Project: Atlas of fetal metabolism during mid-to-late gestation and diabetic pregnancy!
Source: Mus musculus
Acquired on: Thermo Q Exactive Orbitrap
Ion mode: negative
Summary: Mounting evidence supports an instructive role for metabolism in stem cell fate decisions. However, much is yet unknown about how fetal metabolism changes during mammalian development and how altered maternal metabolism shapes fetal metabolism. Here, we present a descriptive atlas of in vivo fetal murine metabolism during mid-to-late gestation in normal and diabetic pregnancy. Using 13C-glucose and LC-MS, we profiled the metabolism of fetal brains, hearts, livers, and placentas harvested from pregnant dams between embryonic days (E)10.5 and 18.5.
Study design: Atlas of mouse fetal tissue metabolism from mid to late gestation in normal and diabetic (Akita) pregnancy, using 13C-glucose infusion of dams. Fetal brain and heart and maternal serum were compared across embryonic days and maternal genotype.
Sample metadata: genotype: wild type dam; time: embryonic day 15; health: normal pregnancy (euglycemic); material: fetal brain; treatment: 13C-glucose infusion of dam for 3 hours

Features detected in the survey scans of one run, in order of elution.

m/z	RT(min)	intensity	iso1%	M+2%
164.9769	16.71	2.9e4	-	-
458.8285	16.71	2.7e4	-	-
184.9407	16.71	2.2e4	-	-
144.9549	16.71	2.2e4	-	-
538.7788	16.77	1.5e5	-	-
472.8072	16.77	1.5e5	-	-
363.8591	16.77	1.4e5	-	-
516.7970	16.77	7.6e4	-	-
372.8771	16.77	6.6e4	-	-
328.8877	16.77	6.5e4	-	-
312.8747	16.77	5.4e4	-	-
394.8591	16.77	5.1e4	-	-
253.9056	16.77	4.5e4	-	-
204.8347	16.77	3.3e4	-	-
293.8982	16.77	3.3e4	-	-
134.9717	16.77	3.2e4	-	-
144.9929	16.77	2.4e4	-	-
182.9796	16.77	2.1e4	-	-
222.9230	16.82	1.9e5	-	-
100.9953	16.82	1.6e5	-	-
187.9333	16.82	1.5e5	-	-
246.9033	16.82	1.3e5	-	-
178.9329	16.82	1.3e5	-	-
554.7526	16.82	9.6e4	-	-
328.8486	16.82	8.0e4	-	-
488.7811	16.82	8.0e4	-	-
100.9724	16.82	7.7e4	-	-
266.9133	16.82	7.4e4	-	-
138.9824	16.82	5.7e4	-	-
368.8412	16.82	4.7e4	-	-
180.9510	16.82	2.3e4	-	-
161.9563	16.88	1.8e5	-	-
426.8070	16.88	1.2e5	-	-
548.7449	16.88	1.0e5	-	-
388.8512	16.88	9.5e4	-	-
586.7009	16.88	8.0e4	-	-
138.9575	16.88	7.9e4	-	-
158.9489	16.88	7.4e4	-	-
138.8965	16.88	6.9e4	-	-
450.7870	16.88	6.4e4	-	-
306.8670	16.88	5.7e4	-	-
269.8797	16.88	5.3e4	-	-
384.8153	16.88	4.7e4	-	-
366.8688	16.88	3.9e4	-	-
163.9355	16.88	3.9e4	-	-
526.7629	16.88	3.7e4	-	-
182.8646	16.88	3.3e4	-	-
146.9855	16.88	2.8e4	-	-
282.9025	16.88	2.3e4	-	-
145.0969	16.88	1.8e4	-	-
398.7911	16.93	2.4e5	-	-
442.7810	16.93	1.7e5	-	-
404.8251	16.93	1.7e5	-	-
564.7189	16.93	1.1e5	-	-
244.9311	16.93	1.1e5	-	-
160.9251	16.93	8.8e4	-	-
203.9074	16.93	7.2e4	-	-
504.7811	16.93	7.2e4	-	-
466.7607	16.93	6.2e4	-	-
216.9299	16.93	5.7e4	-	-
520.7278	16.93	5.2e4	-	-
360.8354	16.93	5.0e4	-	-
602.6745	16.93	4.9e4	-	-
220.9208	16.93	4.4e4	-	-
664.6748	16.93	4.3e4	-	-
406.8230	16.93	4.1e4	-	-
220.9724	16.93	4.0e4	-	-
224.8827	16.93	3.1e4	-	-
604.7370	16.93	3.0e4	-	-
94.9688	16.93	2.3e4	-	-
480.7365	16.99	2.0e5	-	-
238.8970	16.99	1.9e5	-	-
116.9547	16.99	1.8e5	-	-
382.8433	16.99	1.3e5	-	-
72.9749	16.99	9.8e4	-	-
160.9696	16.99	9.5e4	-	-
285.8536	16.99	8.9e4	-	-
482.7346	16.99	6.9e4	-	-
400.7888	16.99	6.5e4	-	-
160.9426	16.99	6.4e4	-	-
198.9331	16.99	6.4e4	-	-
284.8851	16.99	6.4e4	-	-
542.7367	16.99	5.9e4	-	-
582.6911	16.99	5.2e4	-	-
138.9237	16.99	5.1e4	-	-
154.9345	16.99	4.8e4	-	-
202.9170	16.99	4.7e4	-	-
116.9669	16.99	4.5e4	-	-
150.9583	16.99	4.3e4	-	-
620.6463	16.99	3.3e4	-	-
114.9789	16.99	3.0e4	-	-
818.5597	16.99	2.6e4	-	-
158.9105	16.99	2.6e4	-	-
142.0497	16.99	2.5e4	-	-
458.7551	17.05	2.0e5	-	-
242.8944	17.05	1.8e5	-	-
177.9303	17.05	1.7e5	-	-
520.7549	17.05	1.3e5	-	-
422.7970	17.05	1.1e5	-	-
134.9688	17.05	1.1e5	-	-
72.9753	17.05	9.4e4	-	-
182.9910	17.05	9.2e4	-	-
596.6667	17.05	9.1e4	-	-
460.7529	17.05	8.9e4	-	-
400.8148	17.05	8.9e4	-	-
198.8753	17.05	8.2e4	-	-
580.6932	17.05	8.1e4	-	-
416.7632	17.05	6.9e4	-	-
376.8091	17.05	6.0e4	-	-
522.7525	17.05	5.5e4	-	-
236.9020	17.05	5.4e4	-	-
236.8730	17.05	4.8e4	-	-
198.9123	17.05	4.7e4	-	-
618.6481	17.05	4.6e4	-	-
179.9096	17.05	4.4e4	-	-
444.7790	17.05	4.3e4	-	-
119.0003	17.05	4.3e4	-	-
202.9007	17.05	4.1e4	-	-
134.9242	17.05	4.0e4	-	-
718.6041	17.05	3.8e4	-	-
240.8952	17.05	3.3e4	-	-
198.8970	17.05	3.2e4	-	-
432.7368	17.05	3.2e4	-	-
220.9247	17.05	3.0e4	-	-
72.9600	17.05	3.0e4	-	-
115.0153	17.05	2.9e4	-	-
139.9923	17.05	2.5e4	-	-
570.7002	17.05	2.5e4	-	-
95.9948	17.05	2.5e4	-	-
698.6209	17.05	2.3e4	-	-
220.9757	17.05	2.3e4	-	-
139.9302	17.05	2.2e4	-	-
118.9909	17.05	2.0e4	-	-
294.8250	17.11	2.2e5	-	-
414.7651	17.11	1.9e5	-	-
116.9537	17.11	1.8e5	-	-
496.7105	17.11	1.8e5	-	-
474.7287	17.11	1.7e5	-	-
141.9723	17.11	1.7e5	-	-
116.9626	17.11	1.7e5	-	-
536.7285	17.11	1.5e5	-	-
115.9742	17.11	1.5e5	-	-
256.8694	17.11	1.4e5	-	-
376.7704	17.11	1.2e5	-	-
160.9267	17.11	1.1e5	-	-
240.8568	17.11	1.1e5	-	-
182.9362	17.11	1.0e5	-	-
160.9716	17.11	1.0e5	-	-
172.9160	17.11	1.0e5	-	-
430.7386	17.11	9.8e4	-	-
360.8614	17.11	9.5e4	-	-
160.8935	17.11	9.3e4	-	-
558.7107	17.11	8.1e4	24	49
160.9405	17.11	8.1e4	-	-
636.6846	17.11	8.0e4	-	-
232.9045	17.11	7.7e4	-	-
512.6839	17.11	7.7e4	-	-
98.9473	17.11	7.6e4	-	-
498.7086	17.11	7.6e4	-	-
161.0041	17.11	7.4e4	-	-
116.9639	17.11	7.3e4	-	-
174.9230	17.11	7.2e4	-	-
159.0053	17.11	7.0e4	-	-
476.7268	17.11	6.9e4	-	-
498.7730	17.11	6.5e4	-	-
658.6666	17.11	6.5e4	-	-
160.9544	17.11	6.5e4	-	-
301.8274	17.11	6.1e4	-	-
100.9633	17.11	6.0e4	-	-
538.7268	17.11	5.9e4	-	-
598.6648	17.11	5.4e4	-	-
642.6930	17.11	5.4e4	-	-
620.7114	17.11	5.3e4	-	-
116.9650	17.11	5.3e4	-	-
159.9642	17.11	5.3e4	-	-
674.6401	17.11	5.2e4	-	-
154.9366	17.11	5.1e4	-	-
517.7183	17.11	4.7e4	-	-
196.9249	17.11	4.5e4	-	-
634.6221	17.11	4.5e4	-	-
176.9377	17.11	4.3e4	-	-
97.9636	17.11	4.3e4	-	-
680.6484	17.11	4.2e4	-	-
696.6225	17.11	3.9e4	-	-
514.6820	17.11	3.8e4	-	-
179.9285	17.11	3.6e4	-	-
660.6652	17.11	3.5e4	53	62
577.6882	17.11	3.4e4	-	-
508.7321	17.11	3.3e4	-	-
612.6400	17.11	3.3e4	-	-
622.7095	17.11	3.3e4	-	-
130.9738	17.11	3.2e4	-	-
182.9095	17.11	3.1e4	-	-
780.6044	17.11	2.7e4	-	-
742.6489	17.11	2.6e4	-	-
501.7447	17.11	2.5e4	-	-
608.6879	17.11	2.5e4	-	-
578.6872	17.11	2.5e4	-	-
240.8628	17.11	2.4e4	-	-
566.6970	17.11	2.3e4	-	-
